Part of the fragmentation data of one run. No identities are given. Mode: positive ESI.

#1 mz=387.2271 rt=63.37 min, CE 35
130.0145 9
209.1664 9
215.1100 26
225.1371 39
241.1588 15
258.2226 49
260.2583 12
324.3267 8
342.3503 9
343.3125 12
352.2326 11
359.2634 23
369.2390 31
370.2584 100

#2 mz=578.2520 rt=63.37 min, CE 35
274.1363 11
285.1470 50
286.2253 14
287.2125 26
288.2768 8
413.2614 48
414.2355 23
416.2640 18
431.3043 33
432.3076 9
449.1658 20
485.3397 21
560.2947 100
561.2925 38

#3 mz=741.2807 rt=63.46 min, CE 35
594.3720 100
595.3222 2
612.2251 46
723.4027 7

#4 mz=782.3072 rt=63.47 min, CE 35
327.3337 7
455.3058 5
509.4252 3
560.3755 4
578.3394 9
584.3131 2
635.3331 18
653.3420 100
707.3287 4
764.4150 4

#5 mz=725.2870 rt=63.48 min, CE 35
233.0406 3
277.2043 14
320.1071 16
364.2695 3
431.2218 7
449.2010 17
450.1982 4
527.2442 4
578.3371 5
579.3511 5
596.3201 100
597.3124 30
707.3763 7
708.4886 3

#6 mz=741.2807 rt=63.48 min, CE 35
550.2657 2
594.3549 100
595.3379 40
612.3102 57
613.3216 19
723.3195 7
724.4869 3

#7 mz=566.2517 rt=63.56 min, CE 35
179.0191 4
233.1564 2
273.2169 3
274.0657 5
275.2768 4
316.2350 4
334.3203 3
401.2744 10
404.3207 8
419.2925 100
437.2013 21
473.3775 6
491.4640 11
548.2881 36

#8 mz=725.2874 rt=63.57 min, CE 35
270.2331 2
277.2668 13
303.1762 2
320.1771 9
364.2603 3
398.3216 2
431.3055 5
449.2902 11
527.2983 4
578.4275 4
579.3502 4
596.3233 100
706.4003 8
707.3775 7

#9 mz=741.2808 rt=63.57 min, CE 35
378.1178 3
491.3607 3
550.3770 6
594.3765 100
595.3584 2
612.2876 83
723.3676 9

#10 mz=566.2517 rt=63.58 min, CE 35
179.0714 4
274.1484 5
316.2921 3
334.1718 3
401.2620 7
404.2753 5
419.3040 100
420.3000 26
437.2010 24
438.2057 5
473.3131 5
491.3115 9
548.3182 31
549.3123 10

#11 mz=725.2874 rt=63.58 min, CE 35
270.1782 3
277.1800 14
278.2929 3
320.1553 13
364.3963 3
431.2725 6
449.2349 15
527.3360 5
578.3777 5
579.3411 5
596.3705 100
597.4111 33
707.3609 9
708.3755 5

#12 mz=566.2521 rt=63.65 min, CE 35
179.0241 3
274.1830 3
334.2711 3
401.3580 4
404.3389 2
419.2954 100
437.2095 16
473.4272 2
491.3410 8
548.3517 12

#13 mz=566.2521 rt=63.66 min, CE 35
179.1207 3
274.1408 3
334.1758 4
401.4329 2
419.2867 100
420.3181 30
437.2089 20
438.1672 4
473.3660 2
491.3021 8
492.3472 3
548.3029 10
549.3416 5

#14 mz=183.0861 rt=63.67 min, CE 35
68.9277 4
98.9780 3
110.9163 3
129.0132 12
141.9882 4
146.9688 62
164.9686 100

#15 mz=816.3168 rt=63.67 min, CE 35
419.2679 4
511.4310 4
566.3643 3
584.3542 2
594.3181 7
595.3447 2
612.2441 31
651.4485 13
669.3054 36
670.5029 3
687.3320 100
723.3257 4
741.4324 16
798.4159 6

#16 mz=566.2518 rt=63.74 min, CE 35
178.9977 2
274.1702 3
334.2302 3
401.3704 3
419.2713 100
437.1857 15
491.4294 8
548.2667 11

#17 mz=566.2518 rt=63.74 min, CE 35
179.0986 3
274.1567 4
308.0881 2
334.1036 3
401.3149 3
419.2675 100
420.3883 32
437.1639 19
438.1884 6
491.3106 9
492.4072 3
548.3144 10
549.3633 5

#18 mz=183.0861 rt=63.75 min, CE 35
69.0099 4
99.0116 2
111.0166 3
128.9064 11
141.9874 4
146.9966 62
164.9816 100

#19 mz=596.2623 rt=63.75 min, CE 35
257.0986 3
289.2242 3
384.1914 2
417.2594 5
435.3329 22
449.1858 6
467.2560 27
489.3234 6
520.1224 5
521.3049 8
546.3743 9
564.2861 100
577.3893 6
578.3271 11

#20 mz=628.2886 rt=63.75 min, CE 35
467.3254 4
564.4349 4
596.2536 100
609.3692 5
610.4962 4

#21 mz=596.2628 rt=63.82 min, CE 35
257.2276 4
289.2657 3
417.2632 5
435.2971 25
449.2448 5
467.2903 19
489.2551 6
520.5605 3
521.4172 7
546.4112 8
552.5686 4
564.3000 100
577.3991 4
578.4095 12

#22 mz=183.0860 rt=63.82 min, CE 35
68.9662 4
99.0384 3
110.9917 3
128.9483 13
141.9453 4
146.9612 63
164.9768 100

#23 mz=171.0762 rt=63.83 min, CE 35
72.0288 3
76.9215 2
88.9158 38
109.0831 7
110.9634 5
112.8540 5
124.9346 6
126.0695 12
130.0351 100
135.0796 3
142.9598 19
152.9925 36
154.0342 6
156.1195 4

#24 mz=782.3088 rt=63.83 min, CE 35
327.3007 3
403.3055 2
455.4169 2
532.4493 2
550.1815 4
560.3434 9
578.2090 27
618.4188 2
635.3416 13
653.3224 100
707.3723 8
764.3613 6

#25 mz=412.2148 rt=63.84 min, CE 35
291.2021 14
312.3307 8
314.1474 9
317.3129 8
366.3986 29
367.3100 9
370.3007 18
380.2177 15
384.2992 10
393.3092 83
394.3409 100
395.3029 43
402.9057 15
405.7292 20

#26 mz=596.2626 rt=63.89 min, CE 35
257.2779 4
417.2835 5
435.3105 26
449.2413 6
467.2410 17
489.1597 7
503.3077 4
520.2194 7
521.3220 14
546.3431 7
552.4584 21
564.2523 100
577.4935 5
578.4097 22

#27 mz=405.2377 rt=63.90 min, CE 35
130.0605 5
159.0535 5
193.0868 6
195.0218 29
196.0253 79
213.1304 42
239.1458 21
258.2156 9
276.2134 28
294.2799 18
359.2675 6
370.3416 10
387.2627 100
388.2699 18

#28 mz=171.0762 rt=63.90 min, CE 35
72.0220 4
89.0037 46
109.0528 7
111.0399 7
112.9453 6
124.9951 5
125.9851 12
129.0280 12
129.9400 100
134.9906 4
142.9809 16
152.9705 40
154.0848 8

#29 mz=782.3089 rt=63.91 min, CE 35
327.1423 3
455.3506 2
532.3282 4
550.2700 3
560.4727 10
578.2558 32
584.4992 2
635.4102 17
653.3376 100
707.3448 7
764.3991 6

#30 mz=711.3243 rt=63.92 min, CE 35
233.2056 15
259.2351 50
308.1680 41
340.3464 14
386.3384 18
388.2874 17
419.2371 30
437.3017 57
548.3493 29
566.2844 100
584.3250 72
636.3203 14
692.6307 19
693.4187 60

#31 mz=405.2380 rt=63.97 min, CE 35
130.0959 5
193.2005 4
195.0531 24
196.0506 79
197.1628 4
213.0705 41
239.1859 24
258.2510 8
276.2352 28
294.2157 18
359.3289 6
370.3843 11
387.2697 100
388.3718 19

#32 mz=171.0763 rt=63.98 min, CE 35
72.0235 5
88.9763 45
108.9971 6
111.1499 6
112.8405 4
125.0531 6
126.0225 11
129.1628 15
129.9639 100
135.0343 6
142.9709 17
152.9882 43
154.0285 7
156.0764 3

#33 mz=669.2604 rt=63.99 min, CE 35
233.0551 5
291.1271 2
308.1560 100
316.1738 4
362.3189 44
522.2407 3
540.1189 6
594.3309 2
595.0738 2
633.4152 2
650.3566 2
651.3226 10
659.5627 2

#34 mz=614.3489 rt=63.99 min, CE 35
307.1164 10
449.2521 17
467.2811 39
485.3535 42
526.9988 7
538.8478 11
539.4870 17
564.4329 29
568.4130 9
581.3956 11
582.3985 23
595.3173 18
596.3779 100
605.0485 10

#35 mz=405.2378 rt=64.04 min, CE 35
130.0441 5
150.0775 5
195.0902 29
196.0944 73
197.1638 4
213.1279 42
239.1526 21
258.2001 9
276.1883 28
294.1591 20
359.2474 4
370.3120 9
387.2859 100
388.3629 19

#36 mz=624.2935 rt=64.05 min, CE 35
188.0555 16
241.1449 8
273.1580 20
275.2145 14
316.3160 10
332.2127 10
351.0930 7
373.4253 9
401.2108 38
419.2267 46
487.1168 15
559.1851 8
588.3800 7
606.3195 100

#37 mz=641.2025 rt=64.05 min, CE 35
254.1869 8
299.2350 11
325.1453 8
351.1147 20
363.2470 12
443.3282 4
459.1689 12
469.3017 10
487.1387 61
499.1877 8
577.2549 16
587.3516 4
605.3231 13
623.0872 100

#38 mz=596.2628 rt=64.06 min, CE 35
435.2535 18
467.1938 18
489.2269 6
503.3536 18
520.5041 10
521.3768 31
522.3420 9
552.3952 37
553.4698 11
560.4263 6
564.2154 100
565.2853 40
578.3934 34
579.4263 15

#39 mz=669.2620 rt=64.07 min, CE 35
308.1926 100
316.2858 7
362.1530 48
530.3120 4
539.7567 7
540.3857 4
632.4797 5
633.5974 5
636.1451 3
637.3165 6
650.5803 8
651.3152 13
654.1152 4
659.7045 4

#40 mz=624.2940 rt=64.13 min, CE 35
188.1834 17
215.1302 5
241.2553 6
273.1108 27
275.2574 21
316.2014 13
332.3066 15
373.2623 7
401.2322 54
419.2580 53
531.4125 5
549.3694 5
588.3696 5
606.3267 100

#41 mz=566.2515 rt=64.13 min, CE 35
233.1727 6
273.1143 10
274.0973 6
275.2025 9
316.2257 10
401.2708 25
404.4070 15
419.2300 62
436.2433 12
437.3048 21
473.2997 18
491.4890 9
547.5200 17
548.3328 100

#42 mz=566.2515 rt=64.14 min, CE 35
178.9563 9
273.1359 11
274.0612 10
275.1567 11
316.2252 11
401.2096 23
402.3635 9
404.2607 18
419.2946 59
420.2703 21
437.1860 26
473.3512 14
548.3351 100
549.3036 38

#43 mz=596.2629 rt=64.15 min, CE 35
435.2300 13
436.3138 4
449.2684 3
467.3697 10
503.2502 9
520.4598 8
521.3807 20
522.3002 4
552.3951 35
553.4790 9
564.2223 100
565.3187 36
578.3212 14
579.3334 7

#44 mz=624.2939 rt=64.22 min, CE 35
188.1224 17
215.1356 6
273.2256 22
275.2619 15
286.2199 6
298.3202 6
316.2538 14
332.1900 10
373.3143 7
401.2460 42
419.2629 62
549.3220 7
588.3141 6
606.3332 100

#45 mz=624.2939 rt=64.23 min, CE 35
187.9377 20
241.2408 9
273.1815 29
275.1893 26
286.1987 11
316.2370 13
332.2782 15
401.2176 49
402.3293 12
419.2375 55
420.3228 12
531.5470 9
606.3586 100
607.3354 35

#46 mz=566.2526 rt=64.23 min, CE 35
179.0018 8
273.1450 10
274.1175 8
275.1502 14
316.2986 13
401.4205 25
404.3455 20
419.2461 54
436.3134 13
437.2880 17
473.2539 18
491.2881 10
547.7001 19
548.3544 100

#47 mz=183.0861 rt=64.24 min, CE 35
68.9808 4
99.0630 3
110.9800 4
129.0019 12
141.9693 4
146.9699 63
165.0234 100

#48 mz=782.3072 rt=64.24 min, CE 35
277.2256 11
285.1508 8
302.0905 15
359.1179 21
377.1307 48
378.1943 8
488.2634 7
506.2755 41
507.2413 9
578.2314 8
653.3740 100
654.4459 63
707.3040 7
764.4102 7

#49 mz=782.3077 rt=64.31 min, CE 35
257.1851 3
277.2320 9
285.0617 4
302.0680 9
308.1944 3
359.2189 12
377.1790 25
488.3430 4
506.3209 24
578.3120 9
635.3296 3
653.4139 100
707.4337 9
764.4425 5

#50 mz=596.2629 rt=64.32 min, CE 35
435.2913 7
466.4468 4
467.3969 3
489.3864 2
520.4219 8
521.3062 4
552.3659 38
564.2405 100
578.3764 4

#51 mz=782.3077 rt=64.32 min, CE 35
277.2159 10
285.0929 6
302.1191 12
359.1454 17
377.1729 40
378.2079 4
488.2304 5
506.2690 35
507.3591 7
578.2303 7
653.4097 100
654.4177 29
707.3131 7
764.3829 6

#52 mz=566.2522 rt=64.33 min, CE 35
179.0633 7
273.1730 9
274.0992 7
275.2051 8
316.2187 10
401.2051 21
404.2167 15
419.2876 39
436.2706 9
437.2769 17
473.2800 12
491.3008 11
547.5952 12
548.3400 100

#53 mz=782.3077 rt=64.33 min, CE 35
277.2632 11
302.1233 17
359.1826 17
360.1925 10
377.1697 38
378.1696 23
379.2305 8
506.2986 28
507.3029 30
508.3307 11
653.6382 32
654.4575 100
655.4252 72
708.3534 10

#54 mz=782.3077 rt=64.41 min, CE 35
277.2323 9
285.1678 3
302.1162 8
359.1399 12
377.1739 25
488.2098 4
506.2607 23
578.4108 7
635.4285 2
653.4122 100
707.3879 10
764.3864 5

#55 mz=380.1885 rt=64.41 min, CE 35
121.9381 24
129.0498 9
143.0469 7
167.1049 5
176.1227 8
181.1321 6
241.2027 100
273.0779 26
275.1749 86
293.1944 5
305.3422 5
316.2529 6
361.7127 17
362.3694 61

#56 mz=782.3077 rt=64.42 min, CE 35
277.2078 9
285.0922 5
302.1130 12
359.2119 16
377.1633 35
378.2150 5
488.2597 5
506.2219 33
507.3549 5
578.2280 6
653.3900 100
654.4005 25
707.3710 9
764.4141 6

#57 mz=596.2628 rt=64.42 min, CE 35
435.2675 16
466.3300 3
477.3683 3
489.2203 4
520.3989 12
521.4178 5
546.3849 4
552.4377 58
564.2031 100
578.4556 4

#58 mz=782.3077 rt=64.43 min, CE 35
277.1825 9
302.1001 11
359.1787 14
377.1346 37
378.1561 19
379.1584 8
506.2399 24
507.2438 27
508.3123 9
653.4347 21
654.3765 100
655.4033 53
708.3155 8
765.3115 9

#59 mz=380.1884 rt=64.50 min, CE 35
121.9907 22
128.9955 10
129.9976 3
143.0570 6
157.1240 3
167.0643 4
171.0943 3
176.0537 6
181.1306 4
241.2071 100
273.1668 30
275.1578 71
316.3040 5
362.1717 58

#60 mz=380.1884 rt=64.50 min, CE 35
121.9413 28
129.1086 9
234.1635 6
241.1838 73
242.2404 9
259.0321 7
273.0626 17
275.1859 63
276.2591 10
293.2951 10
316.3672 9
334.3401 12
362.1733 100
363.1812 25

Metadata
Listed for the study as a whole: Petroselinum crispum, blank sample
Instrument: LTQ-FT (Thermo Fisher Scientific)
This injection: tissue: root; cultivar: Paramount; treatment: cultivation shelf grown; organism: Petroselinum crispum
Study: LC-MS analysis of parsley
